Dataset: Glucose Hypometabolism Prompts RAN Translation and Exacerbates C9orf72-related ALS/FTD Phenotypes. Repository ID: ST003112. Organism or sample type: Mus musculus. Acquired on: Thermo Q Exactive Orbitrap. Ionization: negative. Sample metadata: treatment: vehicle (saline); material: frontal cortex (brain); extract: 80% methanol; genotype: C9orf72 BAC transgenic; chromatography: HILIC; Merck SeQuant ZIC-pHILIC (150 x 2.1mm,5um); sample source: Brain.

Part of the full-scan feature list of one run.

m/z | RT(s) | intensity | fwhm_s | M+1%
293.998 | 417 | 4.4e4 | 17 | -
125.900 | 417 | 3.9e4 | 13 | -
151.007 | 417 | 3.7e4 | 12 | -
384.152 | 417 | 3.5e4 | 10 | -
208.029 | 417 | 3.3e4 | 10 | -
172.098 | 417 | 2.4e4 | 110 | -
237.055 | 417 | 2.3e4 | 7 | -
305.047 | 418 | 1.5e5 | 16 | 14
365.050 | 418 | 7.4e4 | 21 | -
169.087 | 418 | 4.7e4 | 155 | -
478.161 | 418 | 4.5e4 | 18 | -
110.036 | 418 | 3.4e4 | 113 | -
459.101 | 418 | 2.4e4 | 21 | -
863.173 | 418 | 2.3e4 | 15 | -
294.993 | 420 | 1.6e5 | 21 | -
180.034 | 420 | 1.2e5 | 12 | -
847.199 | 420 | 1.1e5 | 16 | 50
543.140 | 420 | 8.4e4 | 13 | -
633.123 | 420 | 3.2e4 | 17 | -
409.085 | 420 | 3.1e4 | 18 | -
140.072 | 420 | 2.8e4 | 32 | -
448.115 | 420 | 2.7e4 | 10 | -
467.086 | 420 | 2.6e4 | 22 | -
116.072 | 421 | 3.6e5 | 6 | -
803.235 | 421 | 2.7e5 | 12 | 40
114.936 | 421 | 9.3e4 | 6 | -
105.019 | 421 | 9.1e4 | 6 | -
318.029 | 421 | 3.7e4 | 12 | -
257.176 | 421 | 3.6e4 | 55 | -
172.062 | 421 | 2.6e4 | 108 | -
325.032 | 421 | 2.4e4 | 22 | -
138.031 | 421 | 2.2e4 | 50 | -
268.071 | 422 | 3.4e5 | 15 | -
825.217 | 422 | 1.8e5 | 15 | 38
494.170 | 422 | 1.3e5 | 10 | 28
321.081 | 422 | 9.9e4 | 12 | -
181.051 | 422 | 6.6e4 | 17 | -
425.063 | 422 | 5.7e4 | 21 | -
141.030 | 422 | 5.0e4 | 162 | -
493.174 | 422 | 3.6e4 | 11 | -
184.061 | 422 | 3.2e4 | 123 | -
171.077 | 422 | 2.7e4 | 123 | -
293.070 | 422 | 2.6e4 | 13 | -
110.976 | 423 | 3.6e5 | 13 | -
445.200 | 423 | 1.6e5 | 8 | 16
400.054 | 423 | 1.2e5 | 13 | 16
146.082 | 423 | 1.1e5 | 11 | -
330.086 | 423 | 7.7e4 | 11 | -
754.265 | 423 | 7.5e4 | 11 | 36
266.962 | 423 | 7.0e4 | 11 | -
244.100 | 423 | 6.5e4 | 11 | -
219.101 | 423 | 5.3e4 | 12 | -
267.050 | 423 | 4.9e4 | 11 | -
444.204 | 423 | 4.4e4 | 8 | -
571.131 | 423 | 4.4e4 | 13 | -
138.988 | 423 | 3.7e4 | 105 | -
267.101 | 423 | 3.4e4 | 8 | -
841.187 | 423 | 3.3e4 | 8 | -
776.247 | 423 | 2.9e4 | 11 | -
418.116 | 423 | 2.7e4 | 11 | -
353.967 | 423 | 2.6e4 | 8 | -
137.061 | 423 | 2.4e4 | 16 | -
549.174 | 423 | 2.1e4 | 7 | -
133.050 | 424 | 1.1e5 | 11 | -
379.056 | 424 | 5.6e4 | 12 | -
125.900 | 424 | 4.6e4 | 12 | -
221.025 | 424 | 3.8e4 | 58 | -
142.014 | 424 | 2.2e4 | 110 | -
112.972 | 424 | 2.2e4 | 11 | -
391.021 | 424 | 2.1e4 | 76 | -
392.069 | 426 | 1.8e5 | 16 | 16
508.166 | 426 | 6.5e4 | 12 | -
300.106 | 426 | 5.7e4 | 13 | -
171.139 | 426 | 5.0e4 | 154 | -
218.017 | 426 | 5.0e4 | 7 | -
399.058 | 426 | 2.7e4 | 12 | -
399.099 | 426 | 2.5e4 | 10 | -
109.029 | 426 | 2.4e4 | 110 | -
409.146 | 427 | 1.6e5 | 13 | 13
639.141 | 427 | 7.4e4 | 22 | -
131.084 | 427 | 2.9e4 | 11 | -
130.082 | 428 | 5.3e4 | 12 | -
173.082 | 428 | 3.2e4 | 152 | -
579.118 | 428 | 3.1e4 | 11 | -
227.093 | 428 | 2.1e4 | 45 | -
303.003 | 429 | 6.3e4 | 11 | -
441.090 | 429 | 5.2e4 | 11 | -
130.092 | 429 | 4.6e4 | 12 | -
188.056 | 429 | 4.2e4 | 14 | -
167.002 | 429 | 3.0e4 | 12 | -
112.015 | 429 | 2.8e4 | 154 | -
449.025 | 429 | 2.6e4 | 23 | -
431.079 | 431 | 1.1e5 | 17 | 16
161.009 | 431 | 7.1e4 | 46 | -
212.090 | 431 | 3.6e4 | 16 | -
139.007 | 431 | 2.7e4 | 22 | -
447.054 | 431 | 2.2e4 | 11 | -
189.004 | 432 | 2.5e5 | 46 | -
228.009 | 432 | 8.6e4 | 44 | -
221.030 | 432 | 6.4e4 | 11 | -
322.114 | 432 | 2.9e4 | 11 | -
128.039 | 432 | 2.9e4 | 104 | -
201.088 | 432 | 2.9e4 | 14 | -
92.975 | 432 | 2.9e4 | 105 | -
163.004 | 432 | 2.6e4 | 47 | -
226.012 | 433 | 2.6e5 | 45 | -
144.030 | 433 | 6.2e4 | 159 | -
413.057 | 433 | 6.1e4 | 11 | -
321.046 | 433 | 2.9e4 | 13 | -
110.958 | 433 | 2.6e4 | 11 | -
191.079 | 433 | 2.4e4 | 9 | -
122.025 | 434 | 1.4e5 | 35 | -
147.066 | 434 | 5.9e4 | 12 | -
125.900 | 434 | 4.7e4 | 6 | -
160.061 | 436 | 2.4e5 | 12 | 8
209.067 | 436 | 1.5e5 | 22 | -
130.023 | 436 | 1.1e5 | 50 | -
381.031 | 436 | 8.4e4 | 44 | -
728.152 | 436 | 7.8e4 | 14 | 28
237.008 | 436 | 3.9e4 | 45 | -
119.031 | 436 | 3.9e4 | 27 | -
363.573 | 436 | 3.4e4 | 8 | -
336.057 | 436 | 3.1e4 | 13 | -
119.000 | 436 | 2.6e4 | 12 | -
149.045 | 437 | 2.9e5 | 20 | 6
352.089 | 437 | 6.0e4 | 10 | -
100.012 | 437 | 3.4e4 | 41 | -
118.015 | 437 | 3.1e4 | 45 | -
196.061 | 437 | 2.2e4 | 12 | -
242.065 | 438 | 3.6e4 | 10 | -
364.052 | 440 | 1.8e5 | 23 | -
304.067 | 440 | 5.9e4 | 10 | -
349.059 | 440 | 3.4e4 | 14 | -
141.023 | 440 | 2.7e4 | 76 | -
383.047 | 441 | 2.3e5 | 39 | -
145.051 | 441 | 1.9e5 | 21 | 6
83.014 | 441 | 6.2e4 | 44 | -
121.051 | 441 | 4.6e4 | 12 | -
128.040 | 441 | 3.1e4 | 150 | -
227.008 | 441 | 2.3e4 | 36 | -
210.983 | 442 | 1.8e5 | 44 | 9
181.072 | 442 | 9.5e4 | 13 | -
382.063 | 442 | 5.7e4 | 26 | 23
125.900 | 442 | 4.6e4 | 13 | -
234.034 | 443 | 1.5e5 | 81 | -
174.012 | 443 | 1.4e5 | 42 | 19
148.007 | 443 | 1.1e5 | 14 | -
251.041 | 443 | 4.8e4 | 41 | -
169.062 | 443 | 4.5e4 | 18 | -
170.833 | 443 | 3.4e4 | 20 | -
381.078 | 443 | 3.1e4 | 23 | -
168.836 | 443 | 2.5e4 | 15 | -
365.036 | 445 | 3.0e5 | 28 | 13
340.034 | 445 | 1.5e5 | 15 | -
175.025 | 445 | 5.7e4 | 36 | -
119.069 | 445 | 2.5e4 | 76 | -
272.039 | 445 | 2.4e4 | 34 | -
190.072 | 446 | 6.1e4 | 14 | -
255.012 | 446 | 4.0e4 | 36 | -
216.088 | 446 | 3.3e4 | 19 | -
250.057 | 447 | 6.3e4 | 35 | -
384.050 | 447 | 3.7e4 | 35 | -
337.015 | 447 | 2.9e4 | 34 | -
172.025 | 447 | 2.7e4 | 46 | -
220.996 | 447 | 2.3e4 | 47 | -
158.989 | 447 | 2.3e4 | 147 | -
145.014 | 449 | 1.8e5 | 42 | 7
339.983 | 449 | 6.4e4 | 12 | -
113.991 | 449 | 3.0e4 | 28 | -
292.031 | 449 | 2.7e4 | 35 | -
167.017 | 449 | 2.6e4 | 12 | -
272.944 | 449 | 2.3e4 | 39 | -
82.954 | 450 | 2.4e5 | 14 | -
220.083 | 450 | 1.2e5 | 32 | -
84.951 | 450 | 8.4e4 | 15 | -
190.018 | 450 | 5.9e4 | 10 | -
387.108 | 450 | 4.8e4 | 10 | -
130.014 | 450 | 4.7e4 | 47 | -
382.045 | 450 | 4.6e4 | 13 | -
235.034 | 450 | 3.1e4 | 76 | -
258.967 | 450 | 2.9e4 | 15 | -
139.999 | 450 | 2.9e4 | 44 | -
141.023 | 450 | 2.7e4 | 27 | -
406.084 | 450 | 2.4e4 | 11 | -
278.055 | 450 | 2.3e4 | 13 | -
170.082 | 450 | 2.2e4 | 69 | -
273.997 | 450 | 2.2e4 | 10 | -
302.099 | 451 | 2.2e5 | 13 | 13
256.971 | 451 | 8.5e4 | 14 | -
285.086 | 451 | 8.1e4 | 15 | -
229.000 | 451 | 4.5e4 | 40 | -
209.989 | 451 | 4.2e4 | 42 | -
85.029 | 452 | 2.0e5 | 50 | -
280.104 | 452 | 8.7e4 | 15 | -
256.059 | 452 | 8.4e4 | 27 | -
304.044 | 452 | 4.3e4 | 11 | -
206.049 | 452 | 3.9e4 | 11 | -
258.056 | 452 | 2.8e4 | 23 | -
226.985 | 452 | 2.1e4 | 39 | -
283.078 | 454 | 8.8e4 | 15 | -
199.038 | 454 | 4.0e4 | 14 | -
391.129 | 454 | 3.1e4 | 10 | -
148.049 | 454 | 2.7e4 | 12 | -
128.031 | 454 | 2.2e4 | 28 | -
253.031 | 455 | 1.2e5 | 44 | -
163.061 | 455 | 1.1e5 | 15 | -
147.947 | 455 | 6.7e4 | 50 | -
119.039 | 455 | 4.5e4 | 145 | -
125.900 | 455 | 4.4e4 | 8 | -
148.033 | 455 | 3.9e4 | 45 | -
112.012 | 455 | 3.8e4 | 44 | -
312.112 | 455 | 3.7e4 | 9 | -
118.023 | 455 | 3.2e4 | 148 | -
149.945 | 455 | 2.9e4 | 46 | -
256.919 | 455 | 2.7e4 | 15 | -
96.988 | 455 | 2.6e4 | 144 | -
367.089 | 455 | 2.4e4 | 15 | -
372.094 | 455 | 2.3e4 | 8 | -
340.071 | 456 | 3.6e5 | 13 | 15
373.078 | 456 | 2.6e5 | 12 | 17
322.060 | 456 | 2.1e5 | 13 | 10
355.067 | 456 | 1.0e5 | 13 | 19
369.134 | 456 | 8.3e4 | 13 | -
322.009 | 456 | 7.9e4 | 13 | -
339.087 | 456 | 7.0e4 | 13 | -
121.039 | 456 | 5.6e4 | 149 | -
100.040 | 456 | 4.5e4 | 27 | -
132.868 | 456 | 4.2e4 | 26 | -
244.032 | 456 | 2.8e4 | 13 | -
258.075 | 456 | 2.7e4 | 17 | -
285.094 | 456 | 2.2e4 | 14 | -
227.015 | 456 | 2.2e4 | 42 | -
230.047 | 458 | 2.2e5 | 17 | 10
222.098 | 458 | 1.5e5 | 19 | -
122.025 | 458 | 1.3e5 | 10 | -
196.028 | 458 | 1.0e5 | 12 | -
319.077 | 458 | 6.5e4 | 10 | -
135.045 | 458 | 5.3e4 | 103 | -
312.050 | 458 | 3.8e4 | 12 | -
119.031 | 458 | 3.5e4 | 31 | -
188.036 | 458 | 3.2e4 | 13 | -
193.072 | 458 | 2.6e4 | 21 | -
344.111 | 459 | 5.9e4 | 10 | -
94.030 | 459 | 4.1e4 | 153 | -
141.011 | 459 | 2.9e4 | 27 | -
192.023 | 460 | 9.1e4 | 40 | 24
100.004 | 460 | 7.1e4 | 158 | -
125.900 | 460 | 5.2e4 | 5 | -
370.045 | 460 | 2.6e4 | 12 | -
156.005 | 461 | 4.9e4 | 95 | -
137.987 | 463 | 6.1e4 | 74 | -
165.077 | 463 | 3.5e4 | 10 | -
401.057 | 463 | 2.7e4 | 37 | -
199.072 | 463 | 2.6e4 | 13 | -
209.030 | 464 | 8.4e4 | 31 | -
210.932 | 464 | 3.8e4 | 21 | -
181.009 | 464 | 3.6e4 | 44 | -
350.109 | 464 | 2.8e4 | 14 | -
272.883 | 464 | 2.7e4 | 12 | -
163.025 | 464 | 2.4e4 | 19 | -
170.997 | 465 | 1.2e5 | 105 | -
174.992 | 465 | 1.2e5 | 53 | -
156.998 | 465 | 7.5e4 | 118 | -
235.954 | 465 | 6.3e4 | 18 | -
334.078 | 465 | 5.3e4 | 12 | -
390.981 | 465 | 2.9e4 | 21 | -
165.040 | 465 | 2.6e4 | 40 | -
127.897 | 465 | 2.5e4 | 49 | -
328.964 | 465 | 2.4e4 | 33 | -
352.089 | 467 | 1.5e5 | 10 | 13
246.981 | 467 | 4.5e4 | 41 | -
174.955 | 467 | 4.2e4 | 32 | -
170.833 | 467 | 3.0e4 | 10 | -
102.028 | 467 | 2.8e4 | 47 | -
125.900 | 468 | 5.9e4 | 9 | -
154.947 | 468 | 5.1e4 | 32 | -
240.970 | 468 | 4.4e4 | 159 | -
119.031 | 468 | 3.4e4 | 15 | -
157.006 | 468 | 2.9e4 | 64 | -
236.992 | 468 | 2.5e4 | 39 | -
213.026 | 468 | 2.1e4 | 50 | -
202.012 | 468 | 2.1e4 | 15 | -
381.009 | 469 | 4.9e4 | 17 | -
263.012 | 469 | 3.9e4 | 14 | -
340.924 | 469 | 3.7e4 | 39 | -
276.931 | 469 | 2.7e4 | 37 | -
387.026 | 469 | 2.6e4 | 14 | -
208.935 | 470 | 8.9e4 | 24 | -
299.006 | 470 | 8.8e4 | 42 | -
305.023 | 470 | 6.7e4 | 22 | -
328.045 | 470 | 5.6e4 | 10 | -
232.925 | 470 | 5.6e4 | 13 | -
116.972 | 470 | 5.5e4 | 35 | -
283.069 | 470 | 4.8e4 | 9 | -
352.105 | 470 | 4.4e4 | 44 | -
213.004 | 470 | 4.3e4 | 6 | -
385.025 | 470 | 3.3e4 | 8 | -
254.961 | 470 | 3.2e4 | 12 | -
348.953 | 470 | 3.1e4 | 6 | -
223.020 | 472 | 1.3e5 | 69 | -
146.082 | 472 | 7.9e4 | 10 | -
233.078 | 472 | 7.7e4 | 11 | -
283.029 | 472 | 5.9e4 | 29 | -
143.046 | 472 | 4.7e4 | 11 | -
140.047 | 472 | 2.6e4 | 154 | -
186.973 | 473 | 1.9e5 | 17 | -
202.026 | 473 | 7.2e4 | 51 | -
94.990 | 473 | 7.0e4 | 157 | -
217.083 | 473 | 5.8e4 | 10 | -
282.055 | 473 | 5.4e4 | 6 | -
367.015 | 473 | 3.8e4 | 6 | -
151.026 | 473 | 3.4e4 | 8 | -
287.990 | 474 | 3.1e5 | 22 | -
192.998 | 474 | 1.5e5 | 21 | -
128.072 | 474 | 7.4e4 | 11 | -
274.112 | 474 | 6.3e4 | 6 | -
186.112 | 474 | 6.1e4 | 18 | -
186.034 | 474 | 5.1e4 | 7 | -
187.111 | 475 | 1.9e5 | 14 | -
290.983 | 477 | 1.1e5 | 11 | -
310.114 | 477 | 9.8e4 | 22 | -
135.027 | 477 | 7.8e4 | 11 | -
267.073 | 478 | 3.8e5 | 7 | -
289.037 | 478 | 3.4e5 | 9 | -
247.013 | 478 | 3.0e5 | 18 | -
293.034 | 478 | 2.0e5 | 11 | -
277.024 | 478 | 1.5e5 | 11 | -
122.025 | 478 | 1.5e5 | 19 | -
222.011 | 478 | 7.8e4 | 7 | -
114.024 | 479 | 1.7e5 | 18 | -
261.046 | 479 | 1.2e5 | 10 | -
185.012 | 480 | 2.5e5 | 13 | -
300.112 | 480 | 1.3e5 | 7 | -
217.012 | 480 | 1.1e5 | 6 | -
126.998 | 482 | 2.3e5 | 11 | -
112.999 | 483 | 3.3e5 | 554 | -
925.709 | 483 | 1.7e5 | 15 | -
231.036 | 483 | 1.6e5 | 7 | -
262.989 | 483 | 1.5e5 | 15 | -
177.957 | 483 | 1.3e5 | 6 | -
298.989 | 483 | 1.2e5 | 16 | -
271.975 | 483 | 4.6e4 | 23 | -
237.062 | 483 | 3.7e4 | 9 | -
289.986 | 484 | 1.5e5 | 13 | -
172.031 | 484 | 1.2e5 | 8 | -
211.009 | 484 | 1.1e5 | 6 | -
232.925 | 484 | 4.1e4 | 20 | -
282.055 | 484 | 3.7e4 | 13 | -
185.093 | 484 | 3.6e4 | 7 | -
269.979 | 485 | 1.6e5 | 12 | -
92.032 | 485 | 1.1e5 | 7 | -
133.031 | 485 | 1.1e5 | 10 | -
198.075 | 487 | 1.1e5 | 6 | -
366.963 | 487 | 1.0e5 | 10 | -
146.025 | 487 | 9.0e4 | 7 | -
372.116 | 488 | 1.1e5 | 17 | -
122.025 | 489 | 1.6e5 | 12 | -
194.906 | 489 | 6.6e4 | 7 | -
446.090 | 489 | 6.3e4 | 10 | -
364.087 | 490 | 2.1e5 | 14 | -
173.957 | 490 | 7.4e4 | 12 | -
256.095 | 490 | 7.1e4 | 8 | -
127.003 | 490 | 5.4e4 | 6 | -
240.970 | 490 | 4.7e4 | 12 | -
318.061 | 490 | 2.4e4 | 13 | -
232.979 | 491 | 2.0e5 | 22 | -
256.059 | 491 | 7.4e4 | 14 | -
217.035 | 491 | 7.1e4 | 11 | -
174.955 | 491 | 7.1e4 | 17 | -
155.035 | 491 | 4.6e4 | 6 | -
210.931 | 491 | 4.4e4 | 7 | -
175.042 | 491 | 3.9e4 | 17 | -
352.105 | 491 | 2.4e4 | 17 | -
196.059 | 492 | 1.2e5 | 12 | -
170.997 | 492 | 9.5e4 | 8 | -
171.139 | 492 | 6.3e4 | 12 | -
94.990 | 492 | 5.6e4 | 34 | -
237.124 | 492 | 5.2e4 | 16 | -
160.062 | 492 | 3.8e4 | 14 | -
235.953 | 494 | 1.2e5 | 13 | -
383.047 | 494 | 1.1e5 | 13 | -
228.000 | 494 | 1.1e5 | 16 | -
365.036 | 494 | 9.2e4 | 11 | -
196.073 | 494 | 7.5e4 | 8 | -
143.071 | 494 | 7.3e4 | 24 | -
202.026 | 494 | 6.9e4 | 25 | -
364.052 | 494 | 6.0e4 | 8 | -
445.205 | 494 | 4.6e4 | 14 | -
527.208 | 494 | 4.2e4 | 8 | -
237.008 | 494 | 4.2e4 | 7 | -
149.945 | 494 | 3.6e4 | 6 | -
208.986 | 495 | 3.6e5 | 17 | 10
226.012 | 495 | 1.6e5 | 32 | -
253.031 | 495 | 1.5e5 | 16 | -
347.026 | 495 | 1.4e5 | 11 | -
283.079 | 495 | 1.2e5 | 13 | -
187.038 | 495 | 9.1e4 | 8 | -
125.900 | 495 | 7.5e4 | 13 | -
235.040 | 495 | 6.9e4 | 7 | -
409.110 | 495 | 6.5e4 | 7 | -
